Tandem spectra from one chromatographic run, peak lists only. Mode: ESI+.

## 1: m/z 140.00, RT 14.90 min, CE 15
|m/e|height [%]|
|---:|---:|
|95.70|100.0|
|121.08|14.9|
|127.06|8.1|

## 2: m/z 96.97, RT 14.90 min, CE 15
|m/e|height [%]|
|---:|---:|
|62.72|100.0|
|76.32|21.4|

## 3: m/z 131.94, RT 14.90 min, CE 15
|m/e|height [%]|
|---:|---:|
|86.95|38.5|
|98.97|38.5|
|126.97|100.0|

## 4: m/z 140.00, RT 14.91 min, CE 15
|m/e|height [%]|
|---:|---:|
|84.97|42.0|
|89.04|48.0|
|98.97|100.0|
|100.97|19.0|

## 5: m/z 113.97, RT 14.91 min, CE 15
|m/e|height [%]|
|---:|---:|
|57.06|25.0|
|58.95|19.4|
|60.03|39.3|
|71.11|25.5|
|75.23|18.8|
|80.61|100.0|
|81.35|46.9|
|83.61|64.3|
|98.58|27.7|
|107.29|31.1|

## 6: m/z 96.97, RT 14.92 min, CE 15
|m/e|height [%]|
|---:|---:|
|51.56|24.7|
|65.09|23.7|
|66.02|100.0|
|73.61|50.4|
|84.22|19.3|
|84.63|17.2|
|85.09|24.7|
|85.89|20.4|
|89.12|34.4|
|92.47|16.1|

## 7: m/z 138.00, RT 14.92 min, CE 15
|m/e|height [%]|
|---:|---:|
|50.76|100.0|
|100.97|31.2|

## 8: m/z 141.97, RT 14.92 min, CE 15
|m/e|height [%]|
|---:|---:|
|83.21|33.3|
|100.97|54.8|
|115.06|100.0|
|121.98|88.1|

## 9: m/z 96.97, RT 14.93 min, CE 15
|m/e|height [%]|
|---:|---:|
|92.23|100.0|

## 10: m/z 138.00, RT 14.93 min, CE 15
|m/e|height [%]|
|---:|---:|
|52.37|53.9|
|84.22|100.0|

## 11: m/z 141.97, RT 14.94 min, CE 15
|m/e|height [%]|
|---:|---:|
|54.71|65.7|
|103.96|63.6|
|104.02|100.0|

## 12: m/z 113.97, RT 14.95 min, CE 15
|m/e|height [%]|
|---:|---:|
|51.40|55.7|
|59.99|82.5|
|67.33|100.0|
|67.98|82.1|
|77.25|35.3|
|92.32|56.9|
|99.54|32.9|
|102.54|41.1|
|106.55|37.8|
|108.94|28.1|

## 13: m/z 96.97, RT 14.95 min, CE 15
|m/e|height [%]|
|---:|---:|
|62.48|100.0|
|90.69|50.7|

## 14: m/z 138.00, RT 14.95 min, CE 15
|m/e|height [%]|
|---:|---:|
|78.79|29.5|
|96.97|20.5|
|97.08|25.9|
|97.97|35.0|
|98.97|100.0|
|100.96|17.0|

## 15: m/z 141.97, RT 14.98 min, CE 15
|m/e|height [%]|
|---:|---:|
|93.67|100.0|
|100.97|30.4|

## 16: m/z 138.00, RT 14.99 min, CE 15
|m/e|height [%]|
|---:|---:|
|96.97|39.6|
|97.97|49.7|
|98.97|100.0|
|100.96|25.0|

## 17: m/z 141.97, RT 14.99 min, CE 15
|m/e|height [%]|
|---:|---:|
|98.97|80.6|
|103.96|54.8|
|122.03|70.9|
|125.98|48.4|
|137.20|100.0|

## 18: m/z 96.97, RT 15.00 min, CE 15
|m/e|height [%]|
|---:|---:|
|50.79|59.0|
|58.80|68.6|
|59.28|53.3|
|65.43|58.1|
|67.83|89.5|
|69.68|100.0|
|72.74|60.9|
|85.62|57.2|
|89.27|84.8|
|91.14|77.1|

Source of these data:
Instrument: Waters SYNAPT G2-S
